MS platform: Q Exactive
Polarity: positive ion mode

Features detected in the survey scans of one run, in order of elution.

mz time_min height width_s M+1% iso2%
430.158 7.16 5.9e4 12 - -
468.151 7.16 5.9e4 38 - -
506.347 7.16 4.3e4 13 - -
366.050 7.16 4.1e4 12 - -
424.144 7.18 3.3e5 18 18 -
693.239 7.18 2.9e5 12 25 -
130.050 7.18 2.8e5 22 - -
139.050 7.18 2.4e5 19 - -
686.227 7.18 2.3e5 12 - -
555.088 7.18 1.9e5 18 29 -
465.152 7.18 1.8e5 13 - -
497.142 7.18 1.5e5 18 - -
600.159 7.18 1.1e5 18 - -
539.154 7.18 1.1e5 13 - -
305.147 7.18 1.1e5 15 - -
245.124 7.18 8.3e4 36 - -
333.172 7.18 6.5e4 22 - -
168.077 7.18 6.4e4 35 - -
260.196 7.18 6.4e4 18 - -
481.114 7.18 6.4e4 15 - -
576.135 7.18 6.1e4 12 - -
159.186 7.18 6.0e4 33 - -
437.121 7.18 5.6e4 12 - -
294.132 7.18 5.0e4 25 - -
309.040 7.18 5.0e4 22 - -
164.092 7.18 4.2e4 27 - -
87.055 7.18 3.9e4 45 - -
511.158 7.21 5.1e5 16 18 -
405.113 7.21 4.2e5 18 22 -
157.061 7.21 3.1e5 18 - -
157.097 7.21 3.0e5 19 - -
397.097 7.21 2.5e5 71 - -
190.084 7.21 2.0e5 16 - -
571.165 7.21 2.0e5 13 - -
191.102 7.21 1.9e5 15 - -
655.199 7.21 1.5e5 13 45 -
576.157 7.21 1.3e5 27 - -
440.139 7.21 1.2e5 13 - -
194.048 7.21 1.2e5 25 - -
510.161 7.21 1.1e5 16 - -
542.154 7.21 1.1e5 24 - -
373.171 7.21 1.1e5 13 - -
477.044 7.21 8.9e4 30 - -
491.152 7.21 8.9e4 19 - -
350.088 7.21 8.6e4 22 - -
524.142 7.21 8.5e4 19 - -
492.152 7.21 7.4e4 10 - -
177.160 7.21 6.8e4 24 - -
495.115 7.21 6.1e4 30 - -
238.128 7.21 5.9e4 12 - -
402.052 7.21 5.8e4 7 - -
213.087 7.21 5.2e4 33 - -
208.154 7.21 5.1e4 12 - -
262.075 7.21 5.1e4 59 - -
552.172 7.21 5.0e4 7 - -
436.144 7.21 5.0e4 9 - -
479.131 7.21 4.9e4 9 - -
170.081 7.21 4.8e4 10 - -
468.137 7.23 2.8e5 16 - -
201.039 7.23 2.3e5 22 - -
437.108 7.23 1.7e5 22 - -
376.134 7.23 1.7e5 21 - -
116.057 7.23 1.3e5 12 - -
562.118 7.23 1.0e5 13 - -
478.097 7.23 9.7e4 15 - -
426.104 7.23 9.2e4 21 - -
310.176 7.23 8.1e4 21 - -
422.109 7.23 8.1e4 33 - -
354.202 7.23 8.0e4 27 - -
400.125 7.23 7.8e4 13 - -
116.086 7.23 6.7e4 12 - -
446.072 7.23 5.9e4 9 - -
420.094 7.23 5.8e4 16 - -
332.078 7.23 5.5e4 15 - -
291.071 7.23 5.4e4 18 - -
259.105 7.23 5.3e4 13 - -
187.108 7.26 2.7e5 21 - -
493.148 7.26 1.6e5 18 46 -
484.147 7.26 9.8e4 15 - -
517.172 7.26 9.2e4 9 - -
134.061 7.26 8.9e4 16 - -
502.158 7.26 8.4e4 10 - -
315.118 7.26 6.5e4 15 - -
282.083 7.26 5.3e4 12 - -
521.095 7.26 5.2e4 22 - -
183.029 7.26 4.8e4 33 - -
83.060 7.28 4.9e5 51 - -
290.111 7.28 2.0e5 18 - -
522.126 7.28 1.7e5 13 - -
360.073 7.28 1.1e5 16 - -
421.145 7.28 6.3e4 10 - -
233.046 7.28 5.1e4 15 - -
261.144 7.31 4.7e5 24 16 -
540.137 7.31 2.9e5 18 - -
190.107 7.31 2.4e5 57 - -
413.120 7.31 2.3e5 22 - -
378.083 7.31 2.3e5 24 - -
271.092 7.31 2.2e5 22 - -
74.096 7.31 1.7e5 92 - -
306.081 7.31 9.2e4 18 - -
